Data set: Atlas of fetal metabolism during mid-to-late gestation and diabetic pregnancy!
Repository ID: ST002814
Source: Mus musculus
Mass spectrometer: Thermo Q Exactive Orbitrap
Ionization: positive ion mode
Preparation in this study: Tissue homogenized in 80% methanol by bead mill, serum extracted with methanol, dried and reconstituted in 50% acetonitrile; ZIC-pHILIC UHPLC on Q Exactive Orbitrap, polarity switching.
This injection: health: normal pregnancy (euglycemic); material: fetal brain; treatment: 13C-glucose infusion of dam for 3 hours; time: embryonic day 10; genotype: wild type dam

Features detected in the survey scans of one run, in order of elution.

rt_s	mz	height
758	221.0168	1.5e4
758	213.0745	1.1e4
758	176.0948	9.4e3
758	246.2424	8.7e3
758	195.0649	8.2e3
758	220.1773	7.7e3
758	178.9860	7.6e3
758	185.1168	7.4e3
758	140.0211	6.4e3
758	183.0978	6.2e3
758	331.0015	5.5e3
758	297.9158	5.0e3
762	212.1265	7.4e4
762	280.9345	8.5e3
762	300.2009	5.7e3
762	198.0072	5.5e3
765	180.0442	4.0e4
765	194.1386	2.6e4
765	158.9218	1.2e4
765	300.9830	1.1e4
765	380.8935	9.8e3
765	354.0350	9.1e3
765	304.9909	7.4e3
765	171.0886	6.9e3
765	246.9216	6.9e3
765	277.9669	4.7e3
769	164.0667	2.4e5
769	139.0178	1.3e5
769	212.0157	4.2e4
769	212.0646	4.0e4
769	201.9725	2.9e4
769	240.9246	1.3e4
769	313.9827	1.0e4
769	396.9152	9.2e3
769	270.1806	8.1e3
769	200.1834	7.4e3
769	193.9882	7.1e3
769	324.8981	7.0e3
769	331.1728	6.5e3
769	216.1230	6.5e3
